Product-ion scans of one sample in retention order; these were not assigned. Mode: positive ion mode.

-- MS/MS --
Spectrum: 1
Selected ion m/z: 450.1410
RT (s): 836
# m/z	intensità
141.982	8.5
169.975	7.5
220.994	7.3
250.944	5.8
251.951	9.2
252.960	26.1
291.971	14.8
292.979	59.3
293.981	17.7
294.977	8.8
305.990	59.4
306.991	11.7
307.984	5.1
320.005	9.7
334.017	16.0
348.038	9.9
362.051	13.2
376.069	9.4
390.083	7.2
432.132	100.0
433.133	23.0
434.131	11.1

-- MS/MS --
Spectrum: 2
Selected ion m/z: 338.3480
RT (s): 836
# m/z	intensità
69.073	21.3
77.041	8.9
81.073	51.9
83.089	39.2
91.055	28.3
95.089	41.1
97.100	16.2
100.075	8.7
107.090	34.4
109.103	28.1
111.128	9.9
114.094	10.8
125.097	14.5
128.112	9.7
130.068	9.5
130.124	12.9
135.120	14.6
142.125	16.3
194.102	10.5
281.059	9.1
322.189	11.2
338.346	100.0

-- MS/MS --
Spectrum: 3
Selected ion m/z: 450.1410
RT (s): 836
# m/z	intensità
141.982	7.1
168.971	4.8
169.978	15.2
220.989	14.3
250.946	7.6
251.955	14.3
252.961	23.6
291.972	13.5
292.980	68.0
293.983	24.9
294.975	5.4
305.987	62.9
306.990	12.2
307.988	7.4
320.007	7.4
334.021	13.7
348.035	13.2
362.054	12.5
376.068	10.8
432.132	100.0
433.131	23.9
434.128	12.5

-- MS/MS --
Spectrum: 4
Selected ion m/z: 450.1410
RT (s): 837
# m/z	intensità
169.977	7.7
208.990	4.9
220.992	11.9
251.954	10.0
252.962	24.5
291.975	12.0
292.979	69.8
293.984	17.8
294.979	13.4
305.989	57.0
306.995	10.9
307.987	6.8
320.004	11.5
334.021	15.5
348.037	13.7
349.038	6.2
362.052	9.0
376.077	10.5
390.083	8.4
432.131	100.0
433.134	28.9
434.126	15.4

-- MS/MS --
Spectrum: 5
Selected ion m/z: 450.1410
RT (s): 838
# m/z	intensità
141.982	6.1
169.976	8.5
220.993	8.6
224.964	7.1
250.949	9.1
251.953	7.5
252.962	19.8
291.972	15.1
292.981	58.7
293.985	19.5
294.977	7.8
305.988	54.3
306.992	6.0
307.980	9.1
320.010	10.4
334.017	11.6
348.037	20.3
376.069	8.4
390.087	6.3
432.131	100.0
433.131	20.4
434.131	9.3

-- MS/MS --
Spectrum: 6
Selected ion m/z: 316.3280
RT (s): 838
# m/z	intensità
58.069	6.6
67.059	7.6
70.067	31.2
74.064	6.4
85.105	17.2
88.079	97.0
89.083	19.5
95.087	9.7
97.020	5.1
102.094	18.0
106.090	100.0
119.913	7.4
124.960	7.2
137.107	22.2
149.118	5.7
153.040	7.0
177.960	6.4
236.270	5.5
240.013	9.1
298.310	9.7
304.288	15.9
316.328	43.2

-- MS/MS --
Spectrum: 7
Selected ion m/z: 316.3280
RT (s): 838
# m/z	intensità
70.071	14.9
72.087	8.1
82.068	10.4
88.080	95.0
106.090	100.0
107.075	23.2
107.088	9.5
126.961	8.3
135.071	9.5
135.098	10.7
136.103	20.6
137.110	26.5
169.983	7.8
191.100	10.7
198.059	11.4
201.139	7.3
248.960	8.1
272.286	8.8
274.101	7.8
284.074	10.9
298.316	29.9
316.324	62.8

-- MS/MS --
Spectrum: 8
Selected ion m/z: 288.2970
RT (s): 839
# m/z	intensità
69.074	5.5
70.069	66.5
71.068	9.9
71.088	12.2
71.976	6.9
84.047	7.6
88.078	100.0
88.098	4.3
102.092	13.6
106.090	49.7
124.100	7.9
125.063	4.1
150.096	4.6
156.096	4.6
192.986	5.5
244.269	6.5
248.999	5.7
250.000	5.7
250.977	8.5
252.958	5.2
270.283	19.3
288.297	44.8

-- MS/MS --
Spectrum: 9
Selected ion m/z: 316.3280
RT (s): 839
# m/z	intensità
70.068	36.6
71.086	12.2
79.057	7.4
86.064	5.5
86.104	5.1
88.079	100.0
95.090	4.6
102.096	19.5
103.061	4.8
106.089	92.7
109.040	4.8
137.104	16.6
141.977	6.2
149.038	4.6
149.069	5.3
149.126	4.8
154.053	8.7
173.097	6.4
192.081	5.8
261.226	4.6
272.300	4.6
298.325	11.3

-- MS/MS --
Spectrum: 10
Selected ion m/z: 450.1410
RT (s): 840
# m/z	intensità
169.977	10.0
224.959	6.1
250.944	7.7
252.962	20.8
262.965	6.1
291.967	8.4
292.981	54.2
293.984	29.2
294.980	9.7
305.990	52.3
306.994	9.3
307.984	8.8
320.008	13.6
334.017	13.2
336.016	6.1
348.033	15.4
362.053	17.1
376.071	9.9
390.086	10.7
432.130	100.0
433.137	30.0
434.123	7.6

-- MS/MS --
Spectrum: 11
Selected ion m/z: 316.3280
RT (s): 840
# m/z	intensità
70.068	7.3
71.089	5.5
85.104	9.5
88.078	100.0
89.081	7.6
91.058	7.3
95.088	6.3
106.091	74.3
109.084	5.8
133.105	4.8
149.035	19.4
150.038	8.0
158.056	10.6
162.039	23.1
202.119	4.8
213.126	9.5
235.103	5.5
237.112	12.1
287.026	5.6
298.312	9.8
299.317	26.4
316.326	31.0

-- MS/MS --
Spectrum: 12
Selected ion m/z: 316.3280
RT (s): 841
# m/z	intensità
70.072	26.0
88.079	100.0
95.089	7.1
102.093	6.7
105.073	15.4
106.090	83.9
136.105	9.1
137.106	10.2
140.055	20.3
149.032	93.7
150.044	12.4
162.038	34.2
163.128	10.4
179.975	10.6
220.984	13.8
253.957	14.8
254.281	8.1
270.296	8.5
272.300	15.0
299.130	10.0
302.306	7.7
316.329	55.5

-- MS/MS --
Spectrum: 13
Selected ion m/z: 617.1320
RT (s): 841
# m/z	intensità
69.071	4.0
97.067	3.7
110.099	15.7
115.078	16.6
128.113	3.3
184.173	7.1
291.969	3.1
292.980	3.8
305.986	3.6
319.999	2.9
334.014	4.7
348.038	4.9
364.103	4.1
390.084	26.6
391.081	5.0
392.074	2.6
406.114	6.5
430.113	3.4
443.150	3.1
515.210	11.1
516.204	4.1
617.129	100.0

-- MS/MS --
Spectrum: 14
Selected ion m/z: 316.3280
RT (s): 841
# m/z	intensità
70.070	25.8
71.085	12.6
84.087	5.1
88.079	100.0
91.058	11.0
106.090	62.0
107.090	8.3
109.012	8.1
109.020	4.9
117.060	13.7
136.020	5.1
143.094	4.8
149.033	66.1
149.091	5.4
150.034	44.6
162.039	70.2
190.979	4.8
232.122	4.8
255.039	5.7
298.317	24.8
299.325	4.8
316.327	47.3

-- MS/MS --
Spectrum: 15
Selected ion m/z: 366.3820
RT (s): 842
# m/z	intensità
88.079	12.4
102.095	6.3
116.111	4.0
165.983	4.9
166.989	4.3
199.968	3.5
200.206	4.7
284.300	100.0
285.305	19.8
366.386	2.4

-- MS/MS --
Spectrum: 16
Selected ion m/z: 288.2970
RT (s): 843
# m/z	intensità
66.949	6.9
70.068	30.2
85.102	9.5
86.105	4.0
88.079	100.0
102.097	16.9
106.089	56.7
120.087	3.7
135.113	4.9
147.088	5.6
149.061	3.3
149.075	2.8
150.040	3.2
170.068	3.0
181.110	3.1
209.998	2.9
226.983	2.9
248.994	4.2
250.966	4.9
259.250	7.5
270.292	4.9
288.297	27.0

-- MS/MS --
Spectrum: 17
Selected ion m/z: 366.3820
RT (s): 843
# m/z	intensità
74.063	2.1
83.089	2.7
88.079	14.9
102.094	13.8
165.981	5.4
166.991	6.9
199.969	5.5
200.206	14.9
242.250	3.4
284.301	100.0
285.304	19.1
326.353	2.6
366.378	4.1

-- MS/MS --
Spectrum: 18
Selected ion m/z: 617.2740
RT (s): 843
# m/z	intensità
69.071	11.7
97.067	15.4
110.099	59.1
115.079	76.5
152.109	9.3
184.176	23.4
252.968	7.4
292.978	16.1
305.987	28.3
334.020	12.9
364.101	18.5
390.082	100.0
391.078	20.0
392.086	7.6
406.115	43.7
407.116	7.7
408.117	12.3
430.106	12.3
481.215	8.6
515.209	20.7
516.201	10.0
617.274	13.5

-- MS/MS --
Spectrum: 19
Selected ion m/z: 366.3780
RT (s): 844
# m/z	intensità
83.089	2.1
88.080	19.4
102.094	12.6
107.088	3.2
116.110	4.1
130.128	2.5
144.144	2.8
165.984	15.7
166.990	11.5
170.105	2.0
199.971	7.3
200.205	59.0
201.209	9.5
242.256	2.0
256.269	3.1
284.301	100.0
285.306	19.7
326.974	2.0
327.958	2.4

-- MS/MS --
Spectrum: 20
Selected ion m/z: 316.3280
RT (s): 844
# m/z	intensità
62.061	6.9
70.069	36.8
71.089	13.4
88.080	98.1
102.097	17.5
106.088	58.7
109.017	18.9
112.953	18.9
124.976	6.2
131.084	8.1
133.105	6.9
148.051	11.0
149.034	59.1
150.040	11.0
162.040	55.8
176.053	12.2
186.110	6.5
237.118	13.9
242.063	11.0
254.287	6.7
272.299	12.0
316.332	100.0

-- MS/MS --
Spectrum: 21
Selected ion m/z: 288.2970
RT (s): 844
# m/z	intensità
70.068	39.1
78.989	4.9
85.103	14.3
88.080	100.0
102.090	7.9
106.089	44.8
115.963	6.1
146.086	2.5
146.105	4.2
149.036	2.4
166.106	2.5
173.133	2.5
188.077	2.4
225.020	2.5
232.113	2.5
244.272	2.3
248.992	2.5
261.147	6.6
270.284	10.0
271.297	2.5
272.292	3.1
288.297	29.6

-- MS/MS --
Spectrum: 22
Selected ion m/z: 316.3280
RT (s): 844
# m/z	intensità
70.067	35.7
88.079	100.0
98.015	7.7
99.953	6.5
102.094	14.1
106.092	34.6
107.088	14.8
119.078	5.4
128.076	5.8
134.088	9.2
149.031	51.9
149.077	5.2
150.036	11.0
150.063	5.6
162.042	34.8
163.059	5.8
176.056	7.9
196.189	6.1
251.006	5.4
270.126	10.3
298.325	13.7
316.327	33.5

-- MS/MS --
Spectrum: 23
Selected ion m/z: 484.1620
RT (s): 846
# m/z	intensità
95.088	3.5
98.011	2.3
101.064	2.0
105.073	2.7
121.103	2.1
147.056	2.1
156.988	4.6
178.074	2.2
197.957	2.2
201.068	2.2
218.206	3.0
223.051	3.7
224.962	3.2
252.959	2.9
316.286	2.2
321.920	2.3
322.346	2.1
348.035	2.3
360.278	2.1
442.377	3.9
465.398	2.9
484.161	100.0

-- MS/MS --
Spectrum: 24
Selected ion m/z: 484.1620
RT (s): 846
# m/z	intensità
72.047	1.7
91.061	2.0
121.103	1.2
146.113	1.2
149.046	1.4
162.106	3.4
172.105	1.2
197.139	1.3
197.223	2.2
219.072	1.2
229.902	3.5
270.085	1.8
292.982	1.5
293.249	1.5
305.073	1.2
314.996	1.2
326.310	3.7
371.040	1.9
381.022	1.4
399.881	1.4
462.174	1.7
484.159	100.0

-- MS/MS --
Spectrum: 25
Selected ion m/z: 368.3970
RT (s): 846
# m/z	intensità
73.053	3.4
85.105	3.2
88.078	11.3
95.089	4.2
102.087	3.0
106.076	3.7
109.104	3.2
116.111	10.2
128.145	3.7
199.975	3.2
200.207	82.0
200.973	4.3
223.944	3.5
228.239	4.5
256.268	3.1
267.006	3.9
284.309	3.8
324.326	5.9
326.326	3.6
326.360	3.6
342.967	3.5
368.396	100.0

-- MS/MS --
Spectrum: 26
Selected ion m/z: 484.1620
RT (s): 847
# m/z	intensità
81.076	2.1
96.093	1.6
100.066	1.4
120.080	1.5
121.101	1.4
140.022	5.8
145.105	2.4
153.982	1.5
169.971	1.9
172.116	3.4
189.100	1.4
203.183	1.4
209.029	1.5
212.243	2.4
228.911	1.5
232.056	1.9
323.279	2.0
422.419	1.4
467.158	2.3
467.244	1.6
470.429	1.5
484.161	100.0

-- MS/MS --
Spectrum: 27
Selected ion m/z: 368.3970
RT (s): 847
# m/z	intensità
74.062	7.2
88.080	14.4
100.072	6.4
102.093	15.5
109.103	5.1
160.070	4.9
165.982	7.4
166.990	20.3
199.969	6.5
200.190	9.1
200.203	47.7
200.966	4.8
201.213	10.7
250.975	7.3
270.300	4.1
285.304	5.9
286.820	8.5
324.333	10.8
325.337	5.0
326.340	5.2
326.965	4.3
368.397	100.0

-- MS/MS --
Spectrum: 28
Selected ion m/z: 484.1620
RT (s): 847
# m/z	intensità
81.070	4.7
98.007	3.2
105.071	2.5
125.101	2.0
133.075	3.0
133.103	2.1
135.054	1.9
150.145	1.7
167.966	2.0
173.030	2.4
175.153	1.7
184.944	2.3
212.236	2.4
213.160	1.9
214.132	2.1
220.038	4.2
241.231	3.0
260.245	2.0
310.112	3.8
325.079	2.3
382.083	1.9
484.163	100.0

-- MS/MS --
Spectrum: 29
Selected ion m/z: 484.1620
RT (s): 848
# m/z	intensità
85.107	2.8
95.094	4.4
101.070	5.6
132.092	2.3
134.073	3.0
191.989	2.9
212.238	6.2
213.034	3.8
228.136	4.0
299.137	2.6
335.028	4.8
337.357	2.9
348.036	2.4
376.061	6.2
382.334	2.4
395.354	2.6
441.448	2.5
444.344	2.4
445.228	3.5
454.199	3.7
466.241	2.5
484.157	100.0

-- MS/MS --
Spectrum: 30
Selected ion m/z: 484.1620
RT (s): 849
# m/z	intensità
72.049	7.9
97.101	6.9
128.050	30.5
153.075	13.8
155.144	7.1
168.175	6.9
201.140	8.6
205.982	9.0
212.230	7.9
228.913	8.3
242.146	7.4
255.273	10.5
274.058	6.9
293.091	7.1
305.985	10.7
313.116	7.1
323.012	7.9
328.309	7.9
376.063	16.0
394.408	7.1
458.090	7.9
484.160	100.0

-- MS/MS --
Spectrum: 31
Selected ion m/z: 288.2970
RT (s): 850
# m/z	intensità
58.081	4.1
70.068	38.6
71.072	7.2
79.053	4.5
85.107	3.8
88.079	100.0
102.092	18.7
103.055	6.5
106.090	63.5
133.012	4.1
141.055	4.1
149.073	4.2
149.091	2.9
150.066	8.3
194.954	3.7
222.949	6.0
226.256	4.6
244.270	5.0
270.267	3.7
270.279	14.1
271.284	4.6
288.294	37.4

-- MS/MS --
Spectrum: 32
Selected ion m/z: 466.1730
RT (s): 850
# m/z	intensità
141.981	6.9
166.978	6.7
195.009	7.0
196.015	7.2
220.004	5.9
224.964	11.4
225.973	16.4
234.014	5.6
238.984	10.5
263.073	5.6
264.989	6.5
277.086	5.5
345.152	100.0
346.156	17.5
362.177	37.3
363.179	6.1
379.139	38.3
380.145	7.6
388.193	11.7
420.168	47.7
421.169	14.0
422.158	8.9

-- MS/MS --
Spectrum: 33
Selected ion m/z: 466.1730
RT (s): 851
# m/z	intensità
141.983	8.2
166.974	5.8
196.019	5.0
222.030	5.7
224.963	11.7
225.971	9.2
234.020	5.0
238.983	12.4
264.993	5.9
289.095	8.6
311.157	5.6
323.074	7.1
345.152	100.0
346.152	22.4
347.150	6.5
362.178	49.5
363.179	5.9
379.140	24.3
388.195	6.7
420.166	54.2
421.172	10.7
422.166	12.8

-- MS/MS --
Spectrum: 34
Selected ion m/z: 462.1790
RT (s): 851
# m/z	intensità
141.981	12.9
165.979	4.0
183.993	6.0
223.004	2.9
224.965	4.7
235.005	1.7
266.977	13.9
268.972	1.6
277.996	1.5
301.994	1.7
305.015	1.7
306.998	10.2
320.002	5.5
321.992	1.4
345.147	3.4
346.089	1.5
362.174	2.3
420.168	13.7
421.170	4.4
422.174	1.5
444.175	2.8
462.179	100.0

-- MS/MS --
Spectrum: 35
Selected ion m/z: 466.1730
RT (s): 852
# m/z	intensità
141.983	5.1
208.012	5.7
220.007	5.3
224.965	15.2
225.971	9.7
238.985	9.0
250.074	4.7
263.066	5.7
264.985	7.6
289.084	7.9
303.106	6.3
304.012	6.5
309.054	5.4
345.152	100.0
346.155	18.6
347.149	6.2
362.180	46.7
379.137	23.8
381.134	9.0
388.192	7.4
420.166	39.1
421.167	12.1

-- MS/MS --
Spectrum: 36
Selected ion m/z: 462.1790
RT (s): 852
# m/z	intensità
141.980	6.2
143.978	2.3
165.981	2.7
184.001	2.4
224.966	7.6
235.003	3.4
248.969	2.8
266.977	14.1
281.035	2.9
306.998	14.0
308.996	2.3
320.004	9.7
321.010	3.1
345.149	3.9
362.183	3.1
379.141	3.3
420.165	16.9
421.172	6.0
422.167	2.3
444.169	4.6
445.170	3.7
462.177	100.0

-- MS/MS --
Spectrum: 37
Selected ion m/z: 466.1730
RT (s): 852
# m/z	intensità
141.983	7.5
166.979	8.8
195.016	9.8
209.023	7.4
225.971	8.8
238.984	8.6
263.051	7.8
289.090	10.3
303.102	6.3
304.096	6.7
309.060	6.2
345.152	100.0
346.154	21.9
347.152	6.0
362.179	46.1
379.142	29.2
380.140	7.6
381.138	10.3
420.165	46.0
421.169	15.9
422.166	6.8
466.173	10.0

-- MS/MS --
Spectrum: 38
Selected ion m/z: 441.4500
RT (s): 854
# m/z	intensità
212.243	11.5
230.253	100.0
231.256	14.9

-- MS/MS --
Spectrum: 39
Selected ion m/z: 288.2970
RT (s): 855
# m/z	intensità
70.068	60.0
83.089	4.9
86.066	4.3
88.079	100.0
89.077	3.7
102.094	9.2
105.071	8.8
106.090	72.9
107.019	6.6
107.066	8.7
120.079	3.6
124.091	5.7
141.978	5.7
179.004	15.4
204.985	3.9
244.264	5.9
247.761	3.9
250.965	6.5
270.283	9.5
275.067	3.7
275.943	5.0
288.296	58.3

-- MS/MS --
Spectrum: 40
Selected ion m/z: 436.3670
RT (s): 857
# m/z	intensità
91.058	100.0
92.062	5.9
106.068	5.1
165.073	6.3
166.082	12.1
181.105	15.3
182.108	2.2

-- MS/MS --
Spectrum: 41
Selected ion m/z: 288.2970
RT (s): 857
# m/z	intensità
70.069	52.1
71.088	16.7
85.103	24.5
86.068	9.5
88.079	97.3
89.082	23.7
92.054	11.5
102.094	28.7
104.065	12.2
106.090	100.0
107.095	19.6
118.090	10.3
178.969	14.4
193.972	9.5
202.997	17.9
205.021	35.9
222.942	8.2
244.276	9.3
248.992	25.2
250.970	37.5
270.293	27.2
288.293	68.3

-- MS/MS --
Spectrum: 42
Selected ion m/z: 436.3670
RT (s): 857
# m/z	intensità
91.058	100.0
92.061	7.3
106.069	6.2
120.082	3.1
165.074	6.5
166.082	11.0
181.105	16.4
182.109	2.1

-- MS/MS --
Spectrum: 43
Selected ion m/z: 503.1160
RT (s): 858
# m/z	intensità
73.050	8.8
147.071	48.2
148.071	8.2
149.050	21.7
187.148	6.7
248.993	24.0
265.027	44.4
266.030	12.4
268.980	6.9
280.195	6.4
281.057	57.5
282.059	22.5
283.054	13.5
325.998	6.4
326.974	38.5
399.006	8.9
420.165	12.6
444.167	15.3
446.146	22.9
462.178	100.0
463.181	31.6
464.162	11.3

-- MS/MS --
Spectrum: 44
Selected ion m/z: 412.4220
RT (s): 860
# m/z	intensità
95.087	3.4
212.242	25.3
213.245	3.3
226.225	2.2
227.206	8.0
230.254	100.0
231.257	16.1

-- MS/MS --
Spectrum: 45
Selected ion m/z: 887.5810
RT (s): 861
# m/z	intensità
299.264	1.4
347.102	1.6
405.145	5.0
631.339	4.5
645.355	70.0
646.358	14.9
647.361	2.3
659.365	2.6
887.583	100.0

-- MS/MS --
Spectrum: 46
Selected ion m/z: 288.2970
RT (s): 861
# m/z	intensità
57.075	3.1
62.064	4.5
70.068	29.3
71.068	5.6
71.088	6.1
88.080	100.0
88.107	4.7
102.092	13.0
103.096	8.0
106.088	79.3
129.069	4.5
134.066	3.3
163.037	4.5
179.001	3.4
180.995	3.7
210.226	3.7
222.942	6.3
226.247	3.6
249.000	8.5
250.971	10.7
270.274	11.1
288.294	31.2

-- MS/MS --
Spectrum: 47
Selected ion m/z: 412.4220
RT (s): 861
# m/z	intensità
95.089	3.4
212.242	24.7
213.247	3.5
226.223	3.0
227.206	10.5
230.253	100.0
231.257	10.8
394.407	2.5

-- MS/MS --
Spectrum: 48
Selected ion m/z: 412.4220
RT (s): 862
# m/z	intensità
95.088	2.4
212.242	26.0
213.247	3.5
226.217	2.7
227.206	9.6
230.254	100.0
231.256	14.0
394.413	2.0

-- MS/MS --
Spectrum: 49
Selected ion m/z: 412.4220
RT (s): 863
# m/z	intensità
95.089	2.5
212.242	27.4
213.244	3.5
227.206	10.8
228.210	2.1
230.253	100.0
231.257	15.0
394.413	2.4

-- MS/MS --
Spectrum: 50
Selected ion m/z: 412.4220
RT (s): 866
# m/z	intensità
212.242	27.6
213.247	3.1
226.223	2.2
227.206	9.4
230.253	100.0
231.257	12.4
394.410	2.7

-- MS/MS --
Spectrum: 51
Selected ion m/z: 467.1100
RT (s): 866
# m/z	intensità
93.072	8.8
166.983	8.6
222.029	12.4
224.973	12.2
238.982	11.0
240.235	8.1
248.032	6.3
276.077	13.2
292.099	10.0
292.973	8.0
304.106	12.2
306.223	7.3
318.085	6.8
345.154	43.7
346.152	16.1
347.151	14.5
362.175	23.1
363.185	13.3
379.139	5.8
420.166	31.2
421.168	20.9
467.109	100.0

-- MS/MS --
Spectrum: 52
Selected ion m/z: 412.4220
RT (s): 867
# m/z	intensità
95.089	2.6
212.243	23.6
227.207	10.3
228.210	2.6
230.253	100.0
231.256	13.5
394.409	2.1

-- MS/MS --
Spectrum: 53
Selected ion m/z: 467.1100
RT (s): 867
# m/z	intensità
81.075	6.3
95.087	6.3
137.035	4.7
141.980	6.8
149.038	10.6
166.978	8.5
195.007	6.2
208.008	10.1
220.003	5.6
224.965	10.3
238.977	6.3
240.231	5.2
289.092	5.2
307.980	4.8
345.153	28.1
346.155	14.4
362.177	8.6
363.191	5.0
379.138	20.4
420.171	29.0
422.158	6.2
467.108	100.0

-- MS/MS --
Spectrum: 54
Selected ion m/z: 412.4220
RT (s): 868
# m/z	intensità
95.089	3.2
116.055	2.3
212.242	24.8
213.245	4.5
227.205	8.0
230.253	100.0
231.256	11.1

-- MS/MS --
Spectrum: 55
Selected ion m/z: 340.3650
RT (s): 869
# m/z	intensità
71.089	12.2
83.092	12.4
88.024	7.9
88.078	83.5
91.056	12.4
94.075	6.9
95.091	13.1
97.103	9.2
102.096	33.3
107.089	7.0
110.104	7.0
111.083	7.3
116.111	7.6
173.110	6.3
200.206	7.8
242.162	5.2
242.257	7.8
250.143	6.3
256.267	9.2
292.157	5.6
296.293	6.3
340.365	100.0

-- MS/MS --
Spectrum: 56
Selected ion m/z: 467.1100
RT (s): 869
# m/z	intensità
98.002	14.5
141.983	17.1
166.977	17.8
181.991	13.0
207.997	14.0
222.033	12.8
225.968	20.5
238.979	16.0
244.268	11.9
254.959	17.1
265.086	17.1
294.979	19.4
303.097	14.8
345.143	41.6
346.147	15.0
362.176	15.0
379.131	23.8
388.194	17.3
415.077	12.4
420.169	23.1
448.131	13.3
467.111	100.0

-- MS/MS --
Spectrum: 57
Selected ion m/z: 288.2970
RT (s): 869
# m/z	intensità
70.066	33.0
71.075	5.0
72.092	3.6
84.078	3.1
88.078	100.0
89.082	3.5
91.057	10.2
98.959	3.8
102.093	6.9
106.090	62.9
107.084	4.1
121.104	3.6
132.084	5.8
134.018	3.0
163.099	3.9
169.060	3.4
212.082	2.9
224.245	3.7
237.063	3.0
250.975	6.0
270.286	17.3
275.111	3.3

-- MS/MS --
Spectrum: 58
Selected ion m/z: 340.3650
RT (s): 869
# m/z	intensità
71.051	5.9
81.075	12.1
88.078	56.4
94.073	6.5
95.088	23.6
97.066	13.2
100.079	15.1
102.095	20.2
107.089	10.7
109.101	4.0
116.113	33.1
129.078	4.0
130.124	5.0
131.097	4.6
133.107	10.7
144.143	7.4
153.013	9.9
179.088	6.2
228.238	10.4
249.132	7.8
256.252	4.6
340.366	100.0

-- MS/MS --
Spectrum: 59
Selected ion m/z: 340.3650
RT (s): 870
# m/z	intensità
60.048	4.3
74.059	11.5
79.059	9.5
81.075	12.5
83.091	5.1
86.063	15.2
87.988	5.0
88.079	11.9
88.112	7.4
91.057	7.1
93.074	13.6
97.104	5.3
102.094	47.0
109.106	6.1
120.089	4.1
123.117	7.2
131.064	5.6
131.080	14.4
151.031	4.1
214.222	4.7
242.254	9.5
340.361	100.0

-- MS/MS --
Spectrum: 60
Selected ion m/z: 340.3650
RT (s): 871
# m/z	intensità
77.038	10.6
81.073	9.5
86.067	8.5
88.080	57.5
93.075	13.0
95.087	8.1
102.095	58.3
105.072	12.8
107.068	10.0
115.056	6.1
116.110	12.1
117.069	7.5
121.110	8.0
143.088	5.8
194.981	7.5
211.031	6.5
228.241	6.5
256.268	6.1
285.172	8.6
298.314	8.0
300.061	6.8
340.362	100.0

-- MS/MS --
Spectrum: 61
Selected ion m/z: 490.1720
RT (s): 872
# m/z	intensità
97.105	2.6
141.983	4.4
183.994	2.3
248.964	2.3
266.979	4.0
291.001	3.2
292.980	6.4
293.984	2.7
305.985	3.7
306.997	3.4
320.008	2.0
406.150	11.9
408.149	3.0
430.149	7.5
432.132	12.6
433.134	3.6
448.163	100.0
449.165	17.2
450.154	10.0

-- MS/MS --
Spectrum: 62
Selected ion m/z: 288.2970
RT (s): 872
# m/z	intensità
70.070	46.5
78.989	3.9
83.087	4.7
88.080	100.0
96.085	4.7
102.093	11.1
106.090	92.4
107.090	5.4
124.087	4.7
145.086	4.9
150.066	4.9
167.095	15.7
173.024	7.0
173.106	4.1
179.009	4.1
188.990	3.8
219.102	7.7
226.257	16.5
227.268	3.9
244.272	8.0
270.279	12.7
271.326	9.2

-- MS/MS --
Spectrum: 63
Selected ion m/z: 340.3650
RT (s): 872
# m/z	intensità
79.057	9.8
83.091	8.2
88.079	37.8
93.071	9.0
94.030	5.1
95.086	20.3
102.095	25.0
103.099	7.3
107.090	5.5
111.085	4.3
114.095	5.0
116.109	5.6
119.085	4.6
131.139	7.7
134.105	8.6
149.125	15.5
159.113	4.8
242.252	6.6
256.277	5.9
286.881	4.6
299.140	4.9
340.366	100.0
